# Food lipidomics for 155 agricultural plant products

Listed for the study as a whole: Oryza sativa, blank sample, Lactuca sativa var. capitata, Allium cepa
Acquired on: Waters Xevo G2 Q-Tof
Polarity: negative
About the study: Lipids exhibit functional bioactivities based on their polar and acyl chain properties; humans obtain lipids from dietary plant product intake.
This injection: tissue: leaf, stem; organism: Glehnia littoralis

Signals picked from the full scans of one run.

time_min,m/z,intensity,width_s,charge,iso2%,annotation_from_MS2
1.63,100.933,1.2e3,9,-,-,
1.63,176.843,1.9e3,3,-,-,
1.63,219.846,1.9e3,31,-,-,
1.64,666.060,2.4e3,8,-,-,
1.67,180.842,8.7e2,3,-,-,
1.69,180.838,1.0e3,2,-,-,
1.74,221.840,9.9e2,3,-,-,
1.81,485.283,1.2e4,4,1,-,
1.82,255.823,9.6e2,11,-,-,
1.82,221.843,8.7e2,3,-,-,
1.89,221.843,1.3e3,5,-,-,
1.95,197.809,1.4e3,5,-,-,
2.03,180.841,1.2e3,4,-,-,
2.06,255.822,1.2e3,10,-,-,
2.06,195.810,8.9e2,4,-,-,
2.08,219.847,2.5e3,3,-,-,
2.08,178.841,3.1e3,8,-,-,
2.09,176.843,2.2e3,5,-,-,
2.09,158.975,1.3e3,5,-,-,
2.09,180.839,1.7e3,2,-,-,
2.10,219.844,2.0e3,9,1,94,
2.11,257.820,8.9e2,2,-,-,
2.13,195.812,1.3e3,8,-,-,
2.13,197.808,1.3e3,15,-,-,
2.14,494.298,1.1e3,5,1,-,
2.17,493.293,4.0e3,4,-,-,
2.18,610.372,1.4e4,5,1,9,
2.18,550.350,1.9e3,5,1,-,
2.20,600.344,9.1e2,6,-,-,
2.28,197.807,1.4e3,12,-,-,
2.29,221.842,1.2e3,12,-,-,
2.30,195.810,1.3e3,5,-,-,
2.37,158.974,1.4e3,4,-,-,
2.41,221.839,1.3e3,2,-,-,
2.41,195.810,1.2e3,4,-,-,
2.43,221.841,1.3e3,5,-,-,
2.45,219.847,1.6e3,4,-,-,
2.49,176.841,1.6e3,6,-,-,
2.50,221.845,9.9e2,1,-,-,
2.51,219.846,1.4e3,3,-,-,
2.51,746.462,1.3e3,2,1,-,
2.53,255.822,1.2e3,1,-,-,
2.53,652.417,1.0e3,4,1,-,
2.53,221.840,1.0e3,3,-,-,
2.58,109.040,1.2e3,1,-,-,
2.60,221.842,1.2e3,4,-,-,
2.61,176.844,1.2e3,5,-,-,
2.63,784.475,1.7e3,3,1,15,
2.63,219.846,1.5e3,8,-,-,
2.64,176.841,1.3e3,5,-,-,
2.64,219.842,9.6e2,3,-,-,
2.64,824.491,1.1e3,3,-,-,
2.67,807.493,1.7e3,6,-,-,
2.68,279.232,2.1e3,4,1,-,
2.69,176.843,1.4e3,8,-,-,
2.70,967.563,1.6e3,3,-,-,
2.72,197.808,1.6e3,15,-,-,
2.72,195.811,1.6e3,10,-,-,
2.72,219.843,1.5e3,4,-,-,
2.74,997.574,1.1e3,6,1,-,
2.75,807.489,1.1e3,7,-,-,
2.76,219.846,1.2e3,5,-,-,
2.76,158.973,9.7e2,3,-,-,
2.80,760.481,2.3e3,3,1,-,
2.81,219.842,1.7e3,4,-,-,
2.85,221.839,1.1e3,3,-,-,
2.87,158.975,1.4e3,8,-,-,
2.89,255.234,1.5e3,3,1,-,
2.89,219.845,1.3e3,5,-,-,
2.90,355.158,1.0e3,2,-,-,
2.90,856.536,8.9e2,4,-,-,
2.91,176.841,1.3e3,3,-,-,
2.94,109.040,1.2e3,2,-,-,
2.94,180.839,9.5e2,3,-,-,
2.95,774.493,9.5e2,2,-,-,
2.95,219.847,1.5e3,3,-,-,
2.95,852.515,1.1e3,4,1,-,
2.95,851.517,9.9e2,3,-,-,
2.96,809.447,1.5e3,3,1,14,
2.96,835.524,1.5e3,5,1,-,
2.99,221.842,1.1e3,5,-,-,
3.00,858.549,1.7e3,2,-,-,
3.06,946.598,1.3e3,2,1,-,
3.08,858.551,8.0e3,4,1,15,
3.11,842.560,1.5e3,5,1,-,
3.14,219.844,1.1e3,7,-,-,
3.15,840.540,1.1e3,3,1,-,
3.15,100.933,2.3e3,25,-,-,
3.16,619.423,5.2e3,3,1,11,
3.17,158.975,1.6e3,9,1,-,
3.19,197.809,1.1e3,8,-,-,
3.20,837.486,2.0e4,3,1,17,
3.21,853.488,1.2e3,5,-,-,
3.23,834.552,7.7e3,5,1,18,
3.24,763.471,1.1e3,5,1,-,
3.24,872.569,1.0e3,3,1,-,
3.26,970.538,2.7e3,3,1,16,
3.26,945.510,1.5e3,5,-,-,
3.26,818.558,1.2e3,6,1,-,
3.27,953.551,1.3e4,4,1,17,
3.27,943.528,2.9e3,5,-,-,
3.27,607.426,2.1e3,3,-,-,
3.27,907.543,2.0e3,4,1,-,
3.28,944.520,1.5e3,5,1,-,
3.28,1005.514,1.0e3,5,-,-,
3.29,787.470,2.0e3,3,1,16,
3.30,619.423,1.8e4,4,1,-,
3.30,803.468,4.0e3,3,1,-,
3.30,609.395,3.7e3,3,1,34,
3.30,665.416,1.8e3,4,-,-,
3.32,736.500,1.7e3,5,-,-,
3.34,829.491,3.7e3,4,1,14,
3.34,633.439,1.5e3,4,1,-,
3.36,824.541,9.4e2,5,1,-,
3.38,839.498,1.7e4,4,-,-,
3.38,801.481,1.4e3,4,-,-,
3.38,967.568,1.4e3,4,-,-,
3.39,621.438,3.1e4,5,1,-,
3.39,611.410,7.1e3,4,1,29,
3.39,841.504,3.7e3,4,1,-,
3.39,612.408,2.6e3,6,-,-,
3.39,848.561,1.3e3,4,-,-,
3.41,855.505,3.8e3,4,-,-,
3.43,813.486,3.0e3,6,-,-,
3.44,789.477,2.3e3,4,1,-,
3.44,765.477,1.7e3,4,-,-,
3.44,790.493,1.3e3,7,-,-,
3.44,955.560,2.3e3,3,-,-,
3.44,814.478,1.3e3,5,-,-,
3.45,425.365,7.2e3,4,-,-,
3.47,738.509,1.7e4,5,1,-,C41H74NO8P [M-H]-
3.47,176.845,1.3e3,33,-,-,
3.51,791.495,3.7e5,7,1,17,
3.51,981.579,1.3e5,6,1,20,
3.51,815.499,1.2e5,7,1,19,
3.51,808.486,1.2e4,7,1,-,
3.51,745.489,9.7e3,6,1,-,
3.51,805.512,9.4e3,6,1,-,
3.51,936.582,8.1e3,6,-,-,
3.51,781.469,4.0e3,9,1,43,
3.51,1561.989,3.8e3,7,-,-,
3.51,830.509,1.8e3,8,-,-,
3.54,831.503,1.8e4,8,1,20,C43H77O13P [M-H]-
3.54,995.597,4.1e3,6,-,-,
3.54,905.472,2.9e3,7,-,-,
3.54,998.566,1.1e3,9,1,-,
3.58,411.383,8.6e3,7,-,-,
3.58,971.551,1.7e3,9,1,69,
3.58,820.506,9.3e2,8,-,-,
3.62,734.475,2.6e3,4,-,-,
3.62,823.524,1.6e3,7,1,-,
3.63,957.582,2.5e3,3,1,-,
3.64,829.512,4.2e3,7,-,-,
3.66,817.514,4.8e4,5,1,-,
3.66,776.552,3.6e4,6,1,-,C41H78NO12-
3.66,730.547,3.1e4,6,-,-,C40H77NO10 [M-H]-
3.66,766.526,7.8e3,6,-,-,
3.66,890.535,6.2e3,8,-,-,
3.66,707.471,2.9e3,8,-,-,
3.70,833.517,9.3e4,6,-,-,PI 34:2; C43H79O13P [M-H]-
3.70,983.592,1.1e4,6,-,-,
3.70,1476.041,3.1e3,7,-,-,
3.70,1562.010,2.0e3,5,-,-,
3.73,743.486,8.5e4,8,1,-,C40H73O10P [M-H]-
3.73,1489.985,5.0e3,10,-,-,
3.73,841.455,2.9e3,6,-,-,
3.76,773.523,4.2e3,10,-,-,
3.76,760.560,2.2e3,8,-,-,
3.80,819.526,1.7e5,6,1,-,
3.80,793.514,2.8e4,6,1,-,SQDG 32:0; C41H78O12S [M-H]-
3.80,822.535,7.0e3,8,1,-,
3.80,810.499,3.2e3,6,-,-,
3.80,277.217,1.8e3,10,-,-,
3.80,1492.006,1.6e3,10,1,-,
3.80,369.340,1.4e3,10,-,-,
3.83,745.500,2.8e4,10,1,-,PG 34:2; C40H75O10P [M-H]-
3.83,824.543,8.6e3,8,1,-,PC 36:5; C44H78NO8P [M+HCOO]-
3.83,738.505,1.2e3,8,-,-,
3.86,959.593,9.7e4,8,1,16,
3.86,719.486,3.3e4,6,-,-,PG 32:1; C38H73O10P [M-H]-
3.86,709.482,1.5e4,8,1,-,C40H71O8P [M-H]-
3.86,847.532,3.4e3,10,1,13,
3.86,769.509,2.6e3,8,-,-,
3.86,683.468,1.9e3,11,-,-,
3.86,974.613,1.5e3,8,-,-,
3.86,671.465,1.2e3,12,-,-,
3.89,985.607,1.0e4,6,1,-,
3.89,795.525,4.3e3,12,1,17,
3.89,1002.602,9.0e2,8,-,-,
3.93,100.936,1.2e3,10,-,-,
3.93,837.534,1.0e3,6,-,-,
3.96,721.502,1.7e4,8,1,-,PG 32:0; C38H75O10P [M-H]-
3.96,800.542,1.4e4,8,1,-,C42H78NO8P [M+HCOO]-
3.96,838.545,1.1e3,10,1,-,
3.99,826.559,5.9e4,8,1,15,
3.99,822.545,9.8e3,10,1,-,
3.99,712.492,8.1e3,8,1,-,PE 34:3; C39H72NO8P [M-H]-
3.99,788.546,3.7e3,10,1,11,
3.99,766.540,2.7e3,10,-,-,
3.99,845.544,1.3e3,16,-,-,
3.99,840.563,1.2e3,13,-,-,
4.03,738.509,5.3e4,6,1,12,PE 36:4; C41H74NO8P [M-H]-
4.03,685.481,2.7e4,10,1,9,*OCC(COP(=O)(O)OC)O* with * = 2 chains; 34:2 in total; C38H71O8P [M-H]-
4.03,747.518,1.0e4,8,1,11,PG 34:1; C40H77O10P [M-H]-
4.03,861.554,3.6e3,6,1,-,
4.03,700.491,1.9e3,12,1,-,
4.03,1478.020,1.2e3,6,-,-,
4.03,771.516,1.0e3,12,1,-,
4.06,961.610,2.8e4,10,1,18,
4.06,915.604,3.0e3,12,-,-,
4.06,437.397,1.2e3,7,-,-,
4.09,486.432,5.4e4,5,1,-,
4.09,711.494,3.8e3,11,-,-,
4.09,533.437,3.3e3,5,-,-,
4.09,759.515,1.0e3,17,-,-,
4.09,659.465,8.9e2,5,-,-,
4.12,735.524,9.4e2,6,-,-,
4.15,797.541,1.4e4,5,1,-,
4.17,802.560,1.1e5,7,1,14,
4.17,742.539,5.3e3,12,-,-,
4.17,1560.119,4.0e3,6,-,-,
4.17,814.542,1.3e3,6,-,-,
4.17,841.568,1.1e3,12,-,-,
4.18,781.618,1.1e3,9,-,-,
4.20,714.508,8.2e4,6,1,12,PE 34:2; C39H74NO8P [M-H]-
4.20,823.560,7.4e3,7,1,-,
4.20,747.520,5.6e3,6,-,-,
4.20,1472.064,5.4e3,6,-,-,
4.20,1430.018,3.2e3,6,1,-,
4.20,1474.084,2.1e3,6,1,-,
4.20,482.430,1.6e3,6,-,-,
4.20,699.501,1.1e3,7,-,-,
4.22,987.625,4.8e3,6,1,22,
4.22,1494.067,1.6e3,5,-,-,
4.22,533.457,1.1e3,5,-,-,
4.28,828.574,1.2e4,10,1,20,
4.28,740.522,7.0e3,7,1,-,PE 36:3; C41H76NO8P [M-H]-
4.28,688.498,1.9e3,6,-,-,
4.30,500.447,1.0e4,5,1,-,
4.30,963.627,3.7e3,6,1,-,
4.32,176.841,2.8e3,11,-,-,
4.32,749.533,2.6e3,5,1,-,
4.34,467.447,2.3e4,5,1,-,C30H59O3-
4.34,792.523,2.0e3,11,-,-,
4.34,819.549,1.7e3,7,1,-,
4.34,180.839,1.5e3,6,-,-,
4.36,766.540,6.2e3,6,1,-,
4.36,176.844,2.1e3,21,-,-,
4.36,792.535,1.6e3,8,-,-,
4.36,854.585,1.1e3,7,-,-,
4.38,789.531,3.0e3,5,-,-,
4.38,855.594,1.1e3,4,-,-,
4.38,933.652,9.1e2,8,-,-,
4.40,799.558,1.2e4,5,1,20,
4.40,816.569,8.4e3,6,1,16,PC 35:2; C43H82NO8P [M+HCOO]-
4.40,728.523,6.1e3,6,1,-,C40H76NO8P [M-H]-
4.40,778.562,1.6e3,5,-,-,
4.42,713.516,2.9e3,8,-,-,
4.42,842.592,1.4e3,17,1,-,
4.42,781.616,1.3e3,15,-,-,
4.44,989.640,2.6e3,7,-,-,
4.46,968.505,5.1e3,8,1,42,
4.46,965.531,3.8e3,8,1,-,
4.46,944.495,1.2e3,6,-,-,
4.48,951.513,1.4e5,7,1,47,
4.48,1066.494,4.5e3,7,1,-,
4.48,716.526,3.0e3,6,1,-,
4.48,941.482,1.9e3,7,-,-,
4.48,1017.527,1.2e3,7,1,-,
4.48,992.532,1.0e3,6,-,-,
4.48,1014.545,9.3e2,6,-,-,
4.51,804.576,1.4e4,11,1,14,
4.51,517.394,4.3e3,6,-,-,
4.53,514.464,4.7e4,6,1,8,C34H60NO2-
4.53,560.471,9.7e3,6,1,-,
4.56,339.327,5.6e3,5,-,-,
4.56,828.588,1.9e3,9,1,-,
4.56,825.578,1.7e3,9,-,-,
4.56,814.569,1.3e3,9,-,-,
4.56,827.580,1.1e3,7,-,-,
4.56,794.544,9.9e2,7,-,-,
4.58,946.681,1.7e3,6,-,-,
4.58,780.605,1.2e3,9,-,-,
4.58,818.595,9.7e2,9,-,-,
4.59,475.379,2.3e3,3,-,-,
4.62,742.540,1.2e4,6,1,15,
4.62,1529.149,1.0e3,6,-,-,
4.63,965.647,1.8e3,6,-,-,
4.63,820.564,1.3e3,10,-,-,
4.64,830.593,1.3e4,9,1,15,PC 36:2; C44H84NO8P [M+HCOO]-
4.64,515.412,9.5e2,4,-,-,
4.66,768.555,2.5e3,6,1,-,
4.66,803.563,1.9e3,15,-,-,
4.66,821.567,1.1e3,17,-,-,
4.66,770.568,1.0e3,10,-,-,
4.67,801.573,4.3e3,5,-,-,
4.67,791.545,1.5e3,5,-,-,
4.69,581.526,5.0e3,4,1,7,
4.69,818.587,2.8e3,10,-,-,
4.69,367.359,2.0e3,4,1,-,
4.69,847.576,1.1e3,8,-,-,
4.69,598.517,1.1e3,6,1,-,
4.70,819.580,1.3e3,8,-,-,
4.71,178.840,2.1e3,8,-,-,
4.71,109.041,9.6e2,15,-,-,
4.73,968.501,1.2e3,5,-,-,
4.74,951.512,1.3e4,5,1,42,
4.74,531.443,1.1e3,5,1,-,
4.74,574.486,9.5e2,5,-,-,
4.76,969.519,1.3e3,4,-,-,
4.77,528.480,2.9e3,5,1,8,
4.77,439.412,1.7e3,6,-,-,
4.79,439.418,1.5e3,3,1,-,
4.79,672.463,1.1e3,3,-,-,
4.79,495.478,1.1e3,4,-,-,
4.81,860.646,6.7e3,5,1,-,
4.81,829.583,1.7e3,4,-,-,
4.81,974.628,1.3e3,4,-,-,
4.81,180.840,9.1e2,5,-,-,
4.82,814.640,4.0e3,3,1,13,
4.82,877.639,3.6e3,4,-,-,
4.82,176.846,1.5e3,3,-,-,
4.82,841.592,8.9e2,6,-,-,
4.82,850.618,4.8e3,5,1,47,
4.82,695.465,1.5e3,26,-,-,
4.82,803.570,9.2e2,2,-,-,
4.83,489.396,5.4e3,4,-,-,
4.83,827.584,1.4e3,4,-,-,
4.84,671.466,2.4e3,33,-,-,
4.84,828.583,2.3e3,5,-,-,
4.84,878.632,1.3e3,5,-,-,
4.84,912.610,1.2e3,4,-,-,
4.84,975.633,9.5e2,5,-,-,
4.84,827.593,2.0e3,3,-,-,
4.85,490.401,1.8e3,4,-,-,
4.85,844.608,1.4e3,4,-,-,
4.85,830.593,3.2e3,4,-,-,
4.85,180.842,1.1e3,4,-,-,
4.87,805.570,1.0e3,2,-,-,
4.88,109.041,1.0e3,7,-,-,
4.88,514.426,6.0e3,4,1,8,
4.88,818.579,1.2e3,4,-,-,
4.89,507.444,1.9e3,4,1,-,
4.90,197.809,1.1e3,5,-,-,
4.90,831.578,1.1e3,2,-,-,
4.91,845.612,1.1e3,3,-,-,
4.91,781.609,1.0e3,7,-,-,
4.91,463.456,9.2e2,2,-,-,
4.92,573.460,1.0e3,2,-,-,
4.92,829.568,9.4e2,3,-,-,
4.93,780.602,1.1e3,7,-,-,
4.93,533.420,2.2e3,3,1,-,
4.94,381.375,1.3e3,3,-,-,
4.94,487.417,3.2e3,3,1,-,
4.94,831.594,9.0e2,6,-,-,
4.96,545.422,1.2e4,4,1,9,
4.97,842.592,7.9e3,7,1,25,PS 40:2; C46H86NO10P [M-H]-
4.97,832.607,2.1e3,10,1,-,
4.97,828.575,1.0e3,6,1,-,
4.99,542.494,3.4e4,5,1,9,
4.99,588.501,1.1e4,5,-,-,
5.01,578.479,2.2e3,6,-,-,
5.01,590.504,1.3e3,7,-,-,
5.03,891.645,1.3e3,6,-,-,
5.04,367.357,4.7e3,4,-,-,
5.04,828.655,1.3e3,5,1,-,
5.06,874.663,2.1e3,5,1,-,
5.06,180.841,2.0e3,8,-,-,
5.06,503.410,1.8e5,4,1,9,C32H55O4-
5.06,1007.828,6.5e3,4,1,23,
5.06,663.394,6.3e3,6,-,-,
5.06,566.404,6.2e3,4,1,11,
5.06,770.570,4.6e3,6,1,11,
5.06,864.632,1.6e3,4,1,62,
5.09,587.440,2.1e3,4,-,-,
5.09,100.934,2.1e3,21,-,-,
5.09,953.528,1.6e3,5,1,-,
5.09,539.386,1.2e3,4,-,-,
5.09,1274.984,9.0e2,5,-,-,
5.09,601.376,8.8e2,5,-,-,
5.10,158.976,2.7e3,6,-,-,
5.10,970.528,1.3e3,5,1,-,
5.11,664.397,2.9e3,6,1,-,
5.11,969.520,1.1e3,10,-,-,
5.11,664.246,8.9e2,6,1,63,
5.13,543.447,1.6e3,3,-,-,
5.13,843.602,1.5e3,4,-,-,
5.15,626.550,1.3e3,2,1,-,
5.15,531.446,1.2e3,4,-,-,
5.17,856.609,2.7e3,16,-,-,
5.17,858.632,1.8e3,3,1,-,
5.17,856.603,2.5e3,6,-,-,
5.17,109.039,9.1e2,8,-,-,
5.18,688.565,1.3e3,3,-,-,
5.18,812.577,1.3e3,4,-,-,
5.18,969.530,1.1e3,14,-,-,
5.18,699.596,8.8e2,5,-,-,
5.19,395.392,4.1e3,5,-,-,
5.19,652.592,1.5e3,2,-,-,
5.21,976.552,3.3e3,8,-,-,
